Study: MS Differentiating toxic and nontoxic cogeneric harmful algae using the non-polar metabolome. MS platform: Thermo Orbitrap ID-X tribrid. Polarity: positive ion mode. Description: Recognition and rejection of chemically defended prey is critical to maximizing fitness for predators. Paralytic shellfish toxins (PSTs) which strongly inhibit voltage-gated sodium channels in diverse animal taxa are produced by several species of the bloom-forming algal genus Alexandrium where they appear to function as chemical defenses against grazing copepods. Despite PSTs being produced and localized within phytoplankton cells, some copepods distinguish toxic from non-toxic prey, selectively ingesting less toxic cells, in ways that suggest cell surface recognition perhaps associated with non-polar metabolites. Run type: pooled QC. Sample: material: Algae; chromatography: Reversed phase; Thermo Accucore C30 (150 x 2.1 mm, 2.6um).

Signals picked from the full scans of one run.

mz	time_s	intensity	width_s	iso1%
918.755	523	7.6e5	3	-
794.724	523	6.8e5	2	-
818.724	523	5.5e5	3	-
846.755	524	6.3e5	2	73
1072.927	525	4.0e6	5	75
1086.942	525	3.6e6	4	80
1060.927	525	1.6e6	5	80
808.776	525	5.6e5	4	80
981.788	526	2.4e6	4	75
856.775	526	2.1e6	4	66
1046.911	526	1.8e6	5	87
1123.888	526	7.1e5	8	82
1118.932	526	2.6e6	14	86
413.266	527	1.1e6	7	31
1026.849	527	9.6e5	4	78
1120.947	527	7.8e5	4	-
1070.932	527	5.4e5	6	79
1411.204	527	4.5e6	4	112
1168.948	527	3.4e6	11	85
1144.948	527	2.4e6	12	72
369.352	527	1.7e6	4	29
1042.901	527	9.6e5	7	60
1416.159	527	8.2e5	3	99
458.420	527	7.7e5	18	-
719.574	527	6.5e5	3	64
800.604	528	1.9e6	2	55
1194.964	528	1.3e6	14	90
814.620	528	1.0e6	3	54
868.739	528	7.0e5	2	60
492.405	528	2.7e6	19	37
1000.833	528	1.7e6	3	71
1173.903	528	7.3e5	9	95
860.807	528	6.2e5	3	45
926.817	529	3.9e6	4	61
952.833	529	1.1e6	4	73
986.911	529	9.9e5	2	-
907.773	530	1.2e6	4	74
1573.387	530	8.8e5	3	114
1578.342	530	5.8e5	3	93
1766.539	530	6.3e5	3	98
930.849	530	5.4e5	4	-
986.911	531	1.9e6	4	66
949.745	531	6.9e5	4	71
897.731	531	5.9e5	10	-
972.896	531	3.2e6	4	77
1740.525	531	3.2e6	5	128
932.864	531	3.1e6	6	76
1761.584	531	2.4e6	4	117
919.852	531	7.9e5	6	-
1268.082	531	7.3e5	3	-
929.828	531	6.9e5	6	-
1196.976	531	6.7e5	10	-
950.893	531	6.6e5	6	-
1759.569	531	6.3e5	3	86
603.535	532	1.1e6	3	47
890.817	532	6.4e5	7	-
1714.509	532	4.7e6	6	126
908.807	532	2.3e6	4	60
173.449	532	1.4e6	4	-
917.828	532	1.4e6	4	91
891.812	532	9.0e5	4	-
1741.560	532	8.5e5	3	130
952.870	532	7.2e5	6	74
577.519	533	4.1e6	5	48
906.848	533	3.1e6	3	68
918.849	533	1.4e6	5	-
893.836	533	9.2e5	6	-
864.802	533	7.2e5	4	-
1688.494	534	3.0e6	4	132
551.503	534	2.7e6	4	31
832.776	534	2.5e6	6	66
880.824	534	9.6e5	6	62
892.816	534	5.5e5	4	-
1657.523	534	3.7e6	4	119
908.864	534	2.6e6	3	52
892.833	534	1.3e6	6	-
963.857	534	8.5e5	4	-
871.716	534	5.8e5	7	-
1663.481	535	8.4e5	3	88
1241.063	535	7.5e5	6	94
954.849	535	6.8e5	4	52
894.848	536	4.6e6	4	55
886.822	536	2.8e6	4	73
1096.947	536	9.4e5	4	104
923.729	536	8.0e5	7	52
1007.919	536	7.0e5	3	-
1497.356	536	6.6e5	3	96
1026.848	536	1.3e6	4	62
962.853	536	1.1e6	4	-
910.822	536	8.7e5	4	56
1006.916	536	6.2e5	5	-
664.603	536	6.0e5	4	43
1311.172	537	5.8e5	4	107
1002.848	537	1.9e6	5	75
829.726	537	1.4e6	5	53
1120.948	538	4.4e6	7	76
1175.919	538	1.4e6	7	-
978.864	538	1.3e6	4	65
1068.917	538	1.1e6	14	46
1125.903	538	1.1e6	6	94
